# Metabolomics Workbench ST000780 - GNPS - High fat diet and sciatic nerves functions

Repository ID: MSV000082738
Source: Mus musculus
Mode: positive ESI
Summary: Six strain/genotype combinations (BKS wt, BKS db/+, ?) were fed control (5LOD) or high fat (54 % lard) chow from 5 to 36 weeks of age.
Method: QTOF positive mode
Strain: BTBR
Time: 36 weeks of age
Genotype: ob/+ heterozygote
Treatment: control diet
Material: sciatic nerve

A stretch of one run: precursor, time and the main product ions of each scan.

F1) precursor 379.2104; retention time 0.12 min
149.0236  23
154.9335  11
172.9453  7
196.9407  12
214.9545  100
232.9653  5
256.9686  24
257.0020  9
258.9416  10
258.9611  19
280.0963  12
318.9929  5
319.0079  6
379.2123  8

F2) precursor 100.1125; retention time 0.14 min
53.0385  4
55.0543  100
83.0827  74

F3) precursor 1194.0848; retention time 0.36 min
711.0352  60
713.0312  100
715.0278  60
817.0349  37
819.0329  93
821.0302  95
872.0327  72
874.0317  94
876.0256  36
925.0328  37
927.0288  64
929.0301  32
1033.0331  55
1035.0315  56

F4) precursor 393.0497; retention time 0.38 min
112.8958  64
114.8928  89
136.9395  24
138.9362  4
212.8716  3
212.9659  4
244.7850  8
252.8602  4
260.7626  8
286.7762  3
292.8759  17
294.8734  100
294.9303  20
318.7198  8

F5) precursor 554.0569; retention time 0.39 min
112.8955  98
114.8920  68
136.9397  86
201.9334  73
234.9190  100
236.9087  38
268.8405  40
270.8250  54
288.8024  33
292.8749  44
294.8736  56
308.8502  57
332.8937  87
357.7503  50

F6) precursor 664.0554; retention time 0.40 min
112.8962  33
136.9401  52
234.9168  92
286.8061  35
292.8729  38
294.8737  51
308.8493  97
316.9182  30
332.8926  100
467.7819  45
504.8059  49
565.7555  91
602.7841  58
626.8248  30

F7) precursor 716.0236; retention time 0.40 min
136.9407  67
234.9156  74
286.8008  26
292.8730  44
294.8773  30
308.8509  37
310.8473  44
332.8958  100
334.8942  32
466.7744  45
578.7303  31
604.7627  29
617.8285  36
626.8102  29

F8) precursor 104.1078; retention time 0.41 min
56.0530  1
58.0679  31
59.0754  3
60.0833  34
104.1090  100

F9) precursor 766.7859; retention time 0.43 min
136.9393  19
234.9173  45
292.8775  84
308.8499  40
316.9202  33
332.8940  34
472.8576  38
488.8316  54
528.8428  21
570.8334  64
586.8090  56
626.8255  23
668.8105  52
766.7870  100

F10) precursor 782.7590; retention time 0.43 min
234.9171  27
292.8756  52
308.8499  69
316.9206  20
332.8941  42
390.8530  23
406.8286  23
488.8292  72
504.7998  42
586.8066  97
602.7790  53
610.8447  13
684.7808  47
782.7609  100

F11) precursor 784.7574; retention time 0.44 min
234.9164  24
292.8756  23
294.8740  32
308.8508  28
310.8478  52
332.8939  31
392.9050  27
488.8251  23
490.8254  61
506.8018  31
588.8034  81
604.7767  40
686.7794  36
784.7563  100

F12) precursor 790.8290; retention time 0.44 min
136.9404  21
218.9432  26
234.9178  40
316.9203  84
332.8939  61
398.9226  13
414.8981  47
496.9013  52
512.8707  74
594.8766  87
605.5515  12
610.8474  68
692.8519  36
790.8289  100

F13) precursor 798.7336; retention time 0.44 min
112.8944  4
136.9405  6
210.8723  7
234.9160  23
308.8494  59
332.8962  30
406.8251  21
430.8672  4
504.8008  69
528.8448  12
602.7805  100
626.8148  6
700.7549  19
798.7326  45

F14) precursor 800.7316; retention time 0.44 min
234.9178  21
308.8467  30
310.8470  40
332.8946  34
334.8938  9
406.8217  11
408.8252  22
504.8007  22
506.8004  64
528.8454  8
602.7785  16
604.7766  100
702.7530  16
800.7273  60

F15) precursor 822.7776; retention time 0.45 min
136.9398  8
234.9169  43
332.8936  90
430.8700  32
528.8483  83
626.8246  100
724.8029  12
822.7742  48

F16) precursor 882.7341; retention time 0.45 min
234.9153  13
308.8493  17
310.8466  23
332.8933  20
392.9085  18
488.8341  15
490.8289  32
506.7991  16
588.8044  48
588.8599  12
604.7764  29
686.7805  19
784.7593  43
882.7416  100

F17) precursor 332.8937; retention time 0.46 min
136.9410  100
234.9182  52
332.8956  15

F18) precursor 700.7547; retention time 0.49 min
112.8956  9
136.9414  19
210.8761  13
234.9178  37
270.8260  4
308.8511  69
332.8939  28
406.8270  30
425.1446  5
430.8733  4
504.8037  74
602.7820  100
640.7249  4
700.7475  4

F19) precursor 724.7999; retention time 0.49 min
136.9415  19
176.8762  8
234.9188  56
332.8945  100
370.8521  7
430.8690  20
430.8850  7
466.8033  3
528.8438  77
529.0700  11
626.8185  44
626.8401  41
664.7697  3
724.7909  29

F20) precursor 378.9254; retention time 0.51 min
114.8929  28
136.9397  28
136.9756  67
138.9357  19
138.9754  71
176.8759  19
180.9657  21
236.9539  30
280.9500  28
281.1202  20
296.9298  41
319.1088  24
334.9258  82
378.9303  100

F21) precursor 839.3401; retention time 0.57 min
425.1371  30
453.1688  100
839.3418  11

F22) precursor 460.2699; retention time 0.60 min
91.0548  1
107.0852  2
119.0855  52
129.0548  2
133.0647  2
135.0794  15
147.0623  1
251.1318  1
281.1382  9
295.1126  1
397.2054  1
413.8887  1
415.2083  75
460.2702  100

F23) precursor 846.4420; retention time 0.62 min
119.0856  13
135.0805  4
281.1387  9
295.1176  2
397.2006  3
413.8867  1
415.2110  100
432.2377  41
846.4413  15

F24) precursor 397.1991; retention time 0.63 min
69.0366  3
91.0576  3
119.0850  91
133.0613  3
135.0842  4
149.0256  7
150.0287  5
155.0916  2
171.1174  4
195.0336  2
199.1155  12
245.1219  2
380.3083  3
397.2021  100

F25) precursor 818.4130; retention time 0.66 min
119.0850  9
135.0795  3
267.1199  2
281.1392  5
295.1126  2
387.1814  19
397.2085  3
404.2049  10
415.2115  100
432.2405  41
453.1734  2
454.1681  2
633.5758  5
818.4069  13

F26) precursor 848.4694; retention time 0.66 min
119.0859  19
120.0892  7
135.0804  5
136.0846  2
281.1391  7
282.1423  5
283.1439  2
295.1176  2
415.2126  67
416.2166  100
417.2185  65
432.2390  33
433.2426  49
434.2451  34

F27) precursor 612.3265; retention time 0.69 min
91.0541  4
181.1011  4
195.0357  18
196.0392  10
197.0410  4
198.1278  100
198.1609  3
198.1870  5
453.1709  12
454.1689  11
551.1363  5
552.1383  59
595.1642  10
612.3339  53

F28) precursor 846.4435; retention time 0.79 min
119.0856  10
135.0802  3
281.1386  6
295.1170  2
397.2002  2
415.2110  100
432.2383  29
846.4423  10

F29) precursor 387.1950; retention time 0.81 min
83.0506  7
84.0539  2
175.0157  44
176.0207  2
227.0437  3
231.0794  6
257.0580  3
275.0697  11
313.1230  15
314.1236  51
331.1309  100
369.0437  2
370.1873  59
387.1952  99

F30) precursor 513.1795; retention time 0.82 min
185.0118  3
215.0379  3
229.0530  3
233.0489  4
245.0371  3
259.0681  2
275.0608  2
289.0783  4
319.0842  7
379.1071  10
453.1596  50
471.1700  3
511.5383  2
513.1812  100

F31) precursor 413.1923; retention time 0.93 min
128.1073  9
133.0643  38
146.8737  6
148.8882  7
232.9146  11
232.9819  76
250.9973  5
279.1225  30
293.0033  100
311.0087  7
353.0285  15
353.0621  10
395.1871  5
413.1938  20

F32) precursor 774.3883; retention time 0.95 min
119.0855  12
135.0820  3
163.0760  15
281.1394  5
295.1198  1
343.1538  15
360.1812  11
397.1959  1
415.2104  100
432.2378  28
774.3841  3

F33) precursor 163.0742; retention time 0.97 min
51.0256  5
53.0417  3
77.0402  56
102.9683  1
105.0341  100
163.0753  73

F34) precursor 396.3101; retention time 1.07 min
57.0715  1
59.0618  2
71.0871  2
85.0297  8
101.0592  4
113.1311  2
149.0224  37
249.0761  6
261.1474  5
277.0891  3
309.0362  2
379.2161  12
379.3064  5
396.3095  100

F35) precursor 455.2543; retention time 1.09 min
59.0625  62
263.1257  1
282.2773  2
283.2784  2
397.1990  1
455.2508  100

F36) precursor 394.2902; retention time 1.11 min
89.0611  5
100.1137  7
133.0862  5
148.8892  4
149.0212  6
177.1126  8
195.0388  5
195.1217  15
232.9811  17
293.0048  28
335.1209  13
335.2186  55
377.3195  16
394.2905  100

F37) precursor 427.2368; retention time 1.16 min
59.0623  37
100.1119  6
119.0841  2
233.0017  4
297.1562  2
306.8945  3
307.1165  4
307.1863  3
324.3312  3
337.8604  6
355.8814  4
367.1773  2
410.3217  4
427.2371  100

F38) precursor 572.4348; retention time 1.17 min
71.0857  2
89.0618  4
133.0840  8
177.1106  4
221.1368  3
265.1656  4
309.1959  3
387.2903  3
415.2520  4
415.2709  2
464.3096  2
555.3951  12
555.4257  11
572.4410  100

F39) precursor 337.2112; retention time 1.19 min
59.0626  100
161.0593  1
201.0421  4
216.9494  4
256.9606  2
277.0218  4
279.0965  13
337.2148  31

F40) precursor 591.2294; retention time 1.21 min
116.9672  9
134.9789  2
195.0351  100
313.2307  2
397.2894  3
495.1576  1
511.4497  1
531.2241  2
531.2537  1
532.2548  6
591.2313  14

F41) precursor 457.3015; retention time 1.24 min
59.0634  43
135.0830  2
161.1314  8
232.9860  6
256.9658  2
314.9809  2
337.2109  7
396.9208  2
397.0052  5
397.0389  2
397.2710  5
398.2012  5
399.2527  19
457.3053  100

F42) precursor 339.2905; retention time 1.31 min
69.0726  4
98.9757  14
114.9588  7
116.0544  4
158.9968  32
195.0414  3
219.0148  21
219.0567  6
234.8540  4
256.9660  11
265.2532  3
279.0381  5
279.0684  3
339.2907  100

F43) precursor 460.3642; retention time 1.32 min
88.0768  75
100.1165  5
119.0871  18
133.0653  2
135.0782  4
151.0781  2
245.2289  2
249.1130  3
251.1648  4
306.2735  7
309.1674  2
415.2211  21
419.1902  30
460.3630  100

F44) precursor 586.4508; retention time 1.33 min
89.0594  4
133.0863  6
175.0943  1
177.1108  4
199.2084  2
221.1445  2
239.1494  1
283.1799  1
371.2342  2
392.3173  1
415.2580  19
569.4236  13
586.4483  100

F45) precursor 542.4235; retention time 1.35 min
89.0611  6
133.0852  6
146.9793  2
177.1128  6
221.1409  3
283.1755  3
327.1961  2
337.2690  4
371.2262  29
483.2547  5
525.1760  11
525.3441  4
525.3997  16
542.4249  100

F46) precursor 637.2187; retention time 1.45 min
59.0622  17
133.0865  1
292.2362  1
494.2752  1
517.3581  1
619.4236  1
620.4399  8
635.4324  1
637.2162  100

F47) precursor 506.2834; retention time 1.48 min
59.0613  2
67.0564  2
69.0707  2
105.0702  12
111.0436  1
119.0493  2
129.0569  2
135.1189  2
249.1112  12
293.1073  6
365.2689  100
369.1725  10
489.2300  50
506.2848  51

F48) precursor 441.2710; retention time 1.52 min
59.0633  100
89.0614  22
121.0688  14
133.0862  18
165.0926  23
177.1192  15
214.9530  23
221.1351  22
315.1791  94
340.2095  45
348.7316  20
424.2794  15
432.8181  15
441.2711  92

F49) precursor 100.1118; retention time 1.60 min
53.0407  4
55.0570  100
83.0872  72
83.1072  1
100.1143  56

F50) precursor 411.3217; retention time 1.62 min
59.0620  47
149.0232  18
150.0293  11
217.0175  100
232.9727  8
292.9990  5
293.1788  51
311.1931  6
349.1708  6
351.2296  4
352.2145  7
394.2245  10
394.3304  9
411.3165  57

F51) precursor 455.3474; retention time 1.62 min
59.0621  42
88.0765  4
100.1137  5
133.0833  4
149.0328  8
258.2490  7
283.2748  7
313.2869  11
314.2773  100
353.2108  6
354.1995  8
375.1782  6
395.1344  9
438.3396  5

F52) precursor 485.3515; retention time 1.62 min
88.0773  7
89.0620  2
119.0903  9
119.1058  4
133.0867  6
163.1152  5
165.0913  5
291.0871  11
321.0140  9
367.2058  3
425.1423  27
425.1588  21
427.0445  8
485.3471  100

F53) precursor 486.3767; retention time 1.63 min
100.1165  3
299.1583  1
315.1743  2
367.1912  9
367.2054  1
426.2501  3
486.3782  100

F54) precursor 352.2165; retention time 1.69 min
146.8719  24
148.8854  8
148.8930  4
232.9818  84
250.9913  16
292.0099  9
293.0023  53
293.1786  100
294.1833  6
335.2271  6
335.2839  23
352.2206  32

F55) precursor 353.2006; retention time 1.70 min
116.9679  2
146.8710  5
148.8890  4
195.0355  1
232.9839  18
235.1306  2
250.9907  2
293.0021  12
293.0281  2
293.1778  100
294.1860  1
311.0202  2
311.1899  13
353.2028  9

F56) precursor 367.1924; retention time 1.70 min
59.0623  6
59.0705  4
100.1122  2
127.0954  3
149.0296  2
191.0410  1
195.0319  4
280.1012  12
309.0356  12
309.0464  9
367.1944  100

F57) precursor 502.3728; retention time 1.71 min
89.0614  6
121.0651  6
133.0843  7
165.0910  7
247.2042  7
291.2313  7
339.2873  9
359.2061  24
361.2686  4
443.2748  4
459.2310  4
459.2486  14
485.3454  49
502.3736  100

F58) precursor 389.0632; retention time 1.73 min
116.9680  30
134.9788  5
152.9891  2
195.0365  100
329.0022  1
371.0545  18
389.0613  6

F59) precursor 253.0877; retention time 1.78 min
59.0627  40
88.9382  2
114.9521  3
116.9680  70
134.9791  7
152.9912  3
195.0365  100
236.1739  1
253.0893  9

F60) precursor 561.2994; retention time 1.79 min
59.0618  6
133.0874  9
165.0919  10
404.2428  12
441.1554  4
462.2956  8
501.1139  7
501.1808  100
502.2391  9
502.2583  6
519.1924  4
544.3934  52
544.4216  16
561.3040  76
